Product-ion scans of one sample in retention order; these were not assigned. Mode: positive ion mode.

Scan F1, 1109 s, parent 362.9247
m/z: 201.881, 220.899, 224.940, 225.052, 226.953, 226.970, 232.907, 233.939, 233.997, 237.882, 239.014, 248.883, 253.900, 255.089, 262.906, 266.892, 267.909, 270.023, 279.920, 281.913, 284.866, 286.859, 293.884, 293.955, 294.870, 295.969, 296.063, 300.898, 301.889, 304.974, 306.851, 309.277, 309.908, 316.878, 323.953, 331.109
norm. int.: 123, 164, 140, 286, 999, 333, 152, 234, 169, 146, 152, 152, 187, 175, 181, 140, 146, 216, 129, 140, 158, 134, 140, 164, 304, 123, 134, 146, 164, 129, 129, 140, 152, 140, 129, 152

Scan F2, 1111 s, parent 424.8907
m/z: 198.906, 205.074, 210.145, 218.936, 220.934, 226.949, 226.967, 228.967, 232.905, 232.961, 239.148, 240.885, 245.119, 245.149, 246.120, 251.064, 254.173, 258.140, 288.918, 288.930, 290.929, 305.980, 306.848, 306.902, 316.815, 322.904, 324.372, 326.877, 331.916, 332.157, 338.902, 352.830, 358.142, 376.959, 393.398, 406.251
norm. int.: 156, 161, 156, 135, 648, 402, 181, 146, 241, 135, 894, 206, 999, 135, 367, 135, 176, 135, 572, 422, 231, 181, 351, 141, 176, 151, 146, 135, 407, 135, 191, 146, 291, 141, 166, 171

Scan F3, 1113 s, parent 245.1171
m/z: 201.023, 201.093, 217.823, 223.821, 228.099, 230.031, 231.876, 232.784
norm. int.: 999, 749, 250, 295, 431, 613, 340, 227

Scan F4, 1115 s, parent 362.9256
m/z: 197.058, 200.871, 211.861, 216.870, 216.906, 218.868, 220.199, 222.961, 224.924, 225.053, 226.889, 226.952, 235.877, 238.952, 244.905, 252.050, 252.884, 253.883, 258.888, 266.870, 274.859, 277.234, 281.905, 294.881, 294.921, 295.955, 301.249, 302.882, 306.841, 306.854, 316.861, 323.966, 326.838, 340.034, 344.867, 347.290
norm. int.: 198, 238, 174, 254, 182, 198, 182, 174, 230, 373, 206, 959, 190, 254, 182, 190, 190, 198, 182, 182, 285, 222, 206, 999, 238, 222, 270, 523, 262, 198, 238, 206, 198, 206, 254, 182

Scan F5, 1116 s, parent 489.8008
m/z: 216.924, 217.920, 219.076, 226.946, 232.051, 232.907, 254.881, 256.002, 256.958, 258.871, 260.927, 288.920, 288.940, 300.899, 304.969, 306.917, 310.156, 312.914, 316.974, 325.023, 329.209, 354.796, 354.831, 355.849, 374.938, 380.953, 393.851, 396.824, 420.923, 422.863, 422.883, 425.129, 453.788, 460.893, 471.213, 471.789
norm. int.: 483, 237, 229, 753, 246, 221, 246, 221, 254, 237, 229, 999, 295, 401, 237, 360, 229, 270, 352, 237, 229, 246, 328, 262, 237, 287, 229, 229, 295, 262, 418, 246, 295, 229, 229, 360

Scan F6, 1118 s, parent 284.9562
m/z: 197.133, 198.949, 201.166, 201.925, 203.221, 204.143, 208.106, 213.972, 215.900, 218.936, 220.063, 228.092, 235.936, 237.082, 243.176, 250.177, 251.193, 252.208, 253.145, 254.037, 256.944, 256.975, 258.883, 265.182, 265.249, 269.148, 269.251, 270.247, 283.213, 283.269
norm. int.: 794, 588, 411, 470, 382, 441, 882, 705, 734, 676, 676, 705, 529, 558, 705, 676, 882, 999, 794, 529, 882, 646, 705, 676, 500, 734, 852, 823, 617, 676

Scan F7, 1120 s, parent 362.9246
m/z: 194.998, 197.990, 208.897, 209.132, 215.904, 224.993, 226.059, 226.897, 226.952, 227.958, 228.893, 237.153, 241.881, 254.884, 259.963, 260.912, 264.863, 266.050, 266.891, 267.098, 272.938, 288.284, 290.996, 294.870, 297.966, 312.100, 312.895, 316.910, 319.201, 323.047, 324.967, 333.931, 338.118, 350.954, 360.206, 361.241
norm. int.: 153, 127, 143, 153, 173, 133, 229, 260, 999, 127, 158, 138, 127, 127, 153, 127, 143, 173, 224, 148, 133, 153, 143, 469, 133, 127, 296, 153, 148, 148, 148, 138, 143, 133, 127, 280

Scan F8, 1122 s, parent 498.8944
m/z: 194.906, 206.937, 218.906, 223.116, 225.047, 226.950, 227.198, 232.910, 248.905, 253.881, 258.251, 268.927, 278.832, 281.168, 283.179, 288.921, 292.806, 292.857, 294.877, 294.912, 294.938, 298.881, 298.973, 303.861, 322.947, 326.820, 329.025, 346.885, 354.811, 362.859, 362.927, 366.837, 380.964, 387.982, 430.833, 482.383
norm. int.: 64, 61, 108, 59, 91, 999, 64, 66, 63, 63, 63, 59, 70, 61, 150, 100, 64, 108, 87, 108, 74, 70, 97, 63, 80, 85, 61, 95, 68, 95, 165, 64, 61, 61, 83, 93

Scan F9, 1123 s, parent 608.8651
m/z: 198.952, 199.072, 200.950, 226.949, 228.899, 242.911, 242.925, 242.937, 246.936, 253.945, 262.904, 281.907, 283.058, 288.924, 309.282, 336.891, 336.923, 336.950, 346.817, 356.903, 376.937, 377.001, 404.897, 404.916, 406.839, 415.953, 430.901, 459.881, 472.899, 472.904, 474.931, 478.906, 492.741, 497.845, 561.876, 592.803
norm. int.: 116, 100, 321, 999, 106, 100, 206, 109, 151, 173, 119, 186, 103, 119, 190, 109, 225, 173, 106, 125, 145, 109, 135, 177, 141, 106, 283, 180, 244, 286, 157, 177, 106, 183, 138, 106

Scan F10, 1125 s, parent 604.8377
m/z: 198.957, 200.955, 206.913, 208.924, 226.951, 262.932, 267.924, 288.918, 296.910, 303.775, 304.891, 313.744, 362.846, 367.857, 369.843, 371.428, 378.896, 379.949, 391.877, 398.892, 398.909, 400.958, 403.894, 427.959, 463.799, 471.921, 476.221, 490.916, 493.893, 517.256, 531.876, 537.840, 542.838, 579.860, 596.462, 604.835
norm. int.: 241, 216, 387, 156, 999, 276, 211, 256, 161, 171, 196, 186, 186, 236, 181, 166, 236, 196, 286, 221, 331, 176, 181, 166, 156, 176, 191, 246, 261, 161, 156, 251, 161, 161, 432, 211

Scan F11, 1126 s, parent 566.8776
m/z: 220.940, 225.054, 226.952, 237.080, 242.928, 256.956, 278.991, 281.903, 288.923, 296.815, 296.914, 299.725, 309.872, 330.838, 336.862, 337.881, 362.926, 362.940, 362.957, 371.231, 371.856, 382.906, 382.957, 424.886, 428.907, 430.910, 440.813, 451.148, 451.798, 491.818, 492.870, 498.830, 508.779, 526.864, 554.823, 565.256
norm. int.: 85, 113, 999, 74, 76, 118, 67, 99, 113, 78, 157, 74, 72, 72, 108, 72, 90, 111, 92, 157, 76, 72, 69, 78, 115, 305, 72, 76, 85, 88, 72, 198, 102, 69, 76, 72

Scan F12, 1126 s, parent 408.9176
m/z: 195.123, 195.161, 196.126, 198.955, 204.925, 205.076, 209.165, 217.945, 220.936, 225.914, 232.903, 239.151, 256.966, 264.238, 266.175, 269.083, 272.942, 272.954, 273.943, 279.966, 289.885, 301.217, 302.986, 306.857, 307.973, 308.938, 323.862, 330.880, 348.850, 366.978, 370.894, 388.260, 391.279, 392.121, 407.178, 407.199
norm. int.: 999, 100, 100, 174, 96, 107, 107, 96, 115, 107, 96, 100, 118, 133, 96, 111, 229, 185, 96, 96, 96, 115, 100, 100, 96, 96, 104, 104, 104, 111, 118, 104, 111, 104, 152, 107

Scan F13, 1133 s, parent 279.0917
m/z: 194.992, 196.927, 196.955, 197.992, 201.046, 201.125, 202.051, 202.811, 202.996, 203.012, 204.008, 205.021, 208.884, 219.057, 219.078, 219.094, 220.035, 220.993, 221.047, 224.894, 230.951, 232.121, 236.038, 239.049, 240.999, 241.142, 242.162, 246.006, 250.177, 250.194, 250.208, 250.918, 277.191, 277.229, 279.092
norm. int.: 28, 51, 27, 25, 259, 22, 61, 13, 32, 34, 24, 49, 16, 121, 17, 20, 54, 34, 20, 18, 28, 37, 53, 28, 26, 30, 33, 16, 22, 25, 32, 22, 33, 18, 999

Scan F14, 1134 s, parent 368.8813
m/z: 196.948, 199.896, 206.086, 207.880, 216.852, 222.879, 227.124, 227.157, 232.910, 245.109, 254.005, 254.899, 263.236, 268.117, 270.957, 273.880, 276.083, 282.916, 286.890, 294.874, 298.952, 307.018, 311.124, 313.901, 320.863, 324.835, 328.862, 328.912, 328.931, 329.242, 332.176, 334.306, 342.240, 344.944, 345.803, 352.243
norm. int.: 110, 138, 138, 138, 110, 115, 230, 124, 999, 106, 106, 193, 120, 166, 147, 115, 115, 120, 249, 143, 120, 235, 120, 147, 110, 115, 134, 134, 120, 110, 110, 110, 106, 129, 134, 115

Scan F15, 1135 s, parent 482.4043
m/z: 195.127, 206.910, 208.910, 210.911, 226.950, 226.970, 232.987, 242.101, 242.165, 262.919, 267.921, 278.900, 280.809, 283.175, 283.200, 284.032, 284.177, 285.039, 288.923, 305.927, 312.917, 314.805, 314.927, 316.128, 324.898, 329.937, 343.881, 344.893, 360.802, 375.816, 431.866, 438.944, 442.856, 445.376, 465.369, 466.384
norm. int.: 124, 107, 93, 93, 165, 103, 93, 93, 127, 203, 103, 165, 93, 999, 103, 117, 93, 103, 245, 103, 93, 93, 103, 131, 93, 103, 96, 131, 93, 100, 100, 114, 96, 117, 138, 155

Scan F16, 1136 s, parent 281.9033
m/z: 196.006, 198.975, 198.986, 199.005, 201.043, 203.073, 203.086, 205.017, 208.084, 214.963, 217.012, 219.019, 220.038, 220.058, 220.938, 221.013, 221.097, 222.853, 223.109, 224.098, 225.043, 232.856, 233.132, 236.077, 239.061, 240.992, 249.147, 250.179, 250.192, 251.176, 251.933, 256.921, 270.856, 279.098, 280.099, 280.273
norm. int.: 137, 110, 87, 164, 210, 265, 169, 292, 105, 114, 114, 182, 123, 100, 105, 114, 123, 137, 100, 100, 119, 100, 110, 132, 132, 128, 146, 137, 119, 137, 87, 105, 87, 100, 999, 119

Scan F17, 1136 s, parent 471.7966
m/z: 200.952, 200.982, 203.852, 204.958, 208.880, 226.945, 226.956, 228.969, 238.943, 242.922, 247.947, 251.812, 264.935, 267.891, 268.908, 281.904, 283.165, 285.153, 288.926, 294.918, 309.248, 319.800, 320.978, 322.882, 333.850, 334.930, 355.905, 372.937, 374.904, 387.889, 396.837, 405.699, 413.892, 430.793, 441.745, 469.331
norm. int.: 999, 141, 151, 155, 495, 485, 368, 141, 207, 170, 132, 179, 184, 151, 335, 203, 217, 151, 155, 490, 137, 137, 141, 146, 155, 155, 358, 132, 226, 137, 151, 132, 141, 207, 141, 231

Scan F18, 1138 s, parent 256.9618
m/z: 223.082, 228.939, 228.950, 232.034, 232.935, 239.158, 239.879, 240.192, 240.740
norm. int.: 718, 625, 937, 437, 999, 437, 593, 625, 531

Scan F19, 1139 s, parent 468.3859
m/z: 194.949, 204.916, 218.915, 226.981, 230.856, 246.948, 248.886, 262.916, 262.921, 262.926, 267.806, 267.919, 272.896, 274.831, 279.904, 283.171, 283.190, 284.181, 294.890, 294.918, 322.962, 328.867, 332.945, 333.000, 336.807, 352.824, 352.979, 353.831, 355.900, 373.895, 374.002, 374.869, 385.090, 409.847, 413.799, 459.845
norm. int.: 144, 112, 108, 120, 108, 112, 116, 245, 357, 341, 148, 144, 269, 108, 108, 999, 365, 237, 112, 305, 116, 128, 201, 116, 185, 132, 120, 120, 177, 120, 177, 148, 112, 112, 112, 132

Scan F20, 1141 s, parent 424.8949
m/z: 195.120, 202.870, 203.068, 208.106, 210.147, 211.122, 218.915, 220.920, 220.947, 236.983, 239.150, 241.184, 242.086, 245.145, 251.076, 275.959, 288.919, 288.933, 288.966, 296.894, 297.910, 304.953, 316.871, 317.909, 321.162, 324.396, 326.025, 341.837, 342.118, 355.847, 358.916, 388.854, 393.833, 394.869, 395.003, 418.733
norm. int.: 106, 88, 69, 65, 67, 102, 65, 88, 109, 60, 999, 95, 67, 60, 62, 79, 504, 298, 72, 60, 65, 99, 139, 76, 67, 83, 65, 62, 76, 72, 116, 60, 76, 62, 132, 106

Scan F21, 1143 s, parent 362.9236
m/z: 197.120, 209.138, 222.136, 224.871, 226.921, 226.952, 226.995, 227.863, 228.941, 230.861, 231.024, 236.893, 241.137, 248.951, 251.045, 252.159, 259.024, 261.847, 262.856, 262.931, 264.101, 281.191, 294.874, 294.961, 303.115, 305.946, 306.849, 320.959, 323.950, 323.986, 327.054, 334.068, 335.065, 345.185, 347.208, 360.321
norm. int.: 204, 185, 165, 185, 178, 999, 204, 210, 216, 318, 178, 229, 185, 267, 159, 178, 216, 172, 185, 210, 159, 159, 267, 185, 185, 172, 178, 204, 204, 172, 185, 204, 216, 197, 185, 286

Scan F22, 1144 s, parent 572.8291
m/z: 198.962, 200.951, 226.955, 228.983, 232.909, 232.922, 283.262, 288.915, 290.795, 319.789, 325.807, 330.815, 336.804, 336.809, 368.888, 371.226, 371.233, 372.238, 379.809, 388.926, 398.823, 426.792, 437.858, 437.872, 439.239, 444.801, 467.833, 471.796, 478.820, 485.846, 486.859, 489.807, 489.830, 496.923, 514.451, 570.312
norm. int.: 183, 174, 999, 174, 463, 261, 165, 206, 234, 238, 316, 183, 568, 660, 188, 298, 316, 192, 206, 188, 252, 463, 234, 188, 170, 188, 220, 788, 188, 298, 289, 399, 183, 225, 179, 211

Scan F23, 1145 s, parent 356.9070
m/z: 196.951, 200.951, 206.970, 209.116, 210.025, 213.207, 220.076, 220.935, 220.973, 221.947, 223.002, 225.156, 226.891, 228.953, 239.042, 245.154, 254.120, 277.125, 288.927, 289.018, 296.200, 299.301, 302.946, 303.951, 304.082, 310.938, 318.988, 321.316, 338.337, 340.040, 340.370, 342.095, 352.830, 355.232, 355.253, 355.324
norm. int.: 95, 83, 80, 83, 76, 102, 83, 999, 115, 86, 111, 76, 76, 83, 83, 92, 95, 108, 76, 86, 83, 95, 92, 80, 80, 86, 80, 80, 630, 80, 99, 86, 89, 156, 108, 86

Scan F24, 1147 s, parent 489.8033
m/z: 214.907, 216.923, 220.936, 226.886, 226.948, 226.965, 228.976, 236.976, 244.934, 245.113, 258.000, 265.938, 282.953, 286.953, 288.946, 290.060, 299.955, 301.217, 307.232, 328.920, 344.914, 349.891, 353.871, 373.842, 392.910, 406.791, 411.796, 422.844, 422.871, 423.879, 425.107, 428.237, 431.154, 453.248, 457.111, 471.110
norm. int.: 212, 999, 212, 288, 613, 454, 250, 379, 212, 227, 227, 250, 356, 439, 348, 242, 288, 220, 235, 333, 318, 235, 227, 272, 212, 235, 212, 227, 310, 310, 235, 227, 220, 250, 242, 242

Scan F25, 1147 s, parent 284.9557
m/z: 196.970, 206.138, 207.104, 212.207, 216.924, 220.045, 221.040, 226.949, 226.984, 227.039, 228.967, 240.149, 241.096, 243.174, 244.907, 247.831, 250.189, 254.943, 254.984, 255.978, 266.875, 279.743, 282.155, 283.148, 283.225
norm. int.: 718, 500, 749, 718, 500, 500, 718, 906, 687, 718, 999, 843, 906, 812, 468, 437, 906, 968, 999, 593, 906, 375, 468, 843, 781

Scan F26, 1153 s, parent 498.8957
m/z: 207.909, 209.098, 211.122, 226.951, 226.968, 227.953, 232.905, 259.221, 283.176, 288.922, 294.872, 294.919, 294.940, 306.854, 311.254, 314.840, 322.948, 326.827, 329.162, 360.848, 361.032, 361.046, 361.090, 362.863, 368.889, 378.944, 382.909, 386.082, 400.912, 404.894, 411.833, 437.899, 452.827, 454.794, 481.413, 497.361
norm. int.: 45, 46, 54, 999, 171, 130, 46, 48, 107, 85, 53, 83, 48, 72, 54, 78, 48, 46, 56, 75, 80, 66, 48, 142, 67, 51, 46, 46, 46, 58, 48, 53, 50, 46, 46, 80

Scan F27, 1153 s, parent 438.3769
m/z: 211.020, 214.048, 220.915, 220.933, 226.949, 232.909, 232.961, 234.921, 236.903, 236.971, 239.148, 239.159, 240.156, 241.158, 262.931, 276.903, 277.788, 288.916, 292.927, 301.205, 304.894, 306.154, 307.170, 310.865, 312.841, 323.914, 323.936, 364.858, 366.148, 371.165, 371.176, 377.881, 377.921, 383.868, 392.339, 421.350
norm. int.: 232, 225, 265, 179, 344, 417, 179, 212, 192, 212, 999, 284, 331, 192, 337, 218, 192, 311, 179, 404, 185, 185, 199, 218, 265, 179, 225, 218, 192, 278, 370, 232, 324, 199, 258, 331

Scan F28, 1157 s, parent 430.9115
m/z: 204.892, 207.903, 218.888, 225.054, 226.952, 227.956, 231.093, 238.912, 247.237, 247.911, 248.948, 251.214, 255.111, 258.957, 261.082, 270.866, 292.974, 294.877, 311.019, 316.875, 316.919, 322.857, 322.911, 324.874, 327.129, 334.894, 355.915, 358.210, 362.863, 364.119, 367.113, 367.917, 369.963, 374.879, 385.144, 386.882
norm. int.: 48, 54, 46, 149, 999, 42, 42, 51, 54, 45, 86, 45, 48, 49, 55, 55, 45, 66, 46, 68, 52, 45, 62, 51, 45, 51, 94, 48, 114, 52, 45, 46, 43, 49, 43, 46

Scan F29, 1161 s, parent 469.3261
m/z: 200.069, 214.948, 220.945, 221.140, 226.954, 226.965, 233.148, 239.147, 257.238, 257.253, 262.926, 267.971, 281.916, 283.163, 283.176, 284.189, 284.960, 288.918, 292.924, 294.877, 294.910, 295.929, 315.888, 328.945, 368.298, 371.233, 378.798, 380.851, 394.948, 421.865, 424.840, 436.350, 440.871, 453.343, 467.333, 469.329
norm. int.: 95, 156, 175, 126, 120, 92, 95, 187, 104, 95, 383, 98, 95, 438, 999, 205, 135, 257, 98, 98, 159, 132, 126, 92, 113, 92, 101, 104, 98, 95, 138, 92, 98, 187, 92, 791

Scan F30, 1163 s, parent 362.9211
m/z: 197.150, 202.874, 208.882, 208.893, 217.859, 219.115, 221.911, 222.927, 225.928, 226.892, 226.951, 227.983, 240.887, 241.865, 254.974, 262.894, 264.873, 266.887, 266.905, 293.024, 294.878, 295.955, 296.886, 313.055, 313.080, 315.903, 316.919, 318.897, 321.063, 329.323, 333.181, 333.950, 335.339, 335.900, 344.174, 360.324
norm. int.: 103, 87, 91, 107, 99, 111, 107, 103, 140, 169, 999, 124, 124, 111, 244, 87, 116, 120, 99, 103, 210, 91, 111, 99, 116, 91, 95, 99, 99, 111, 111, 111, 91, 103, 116, 182
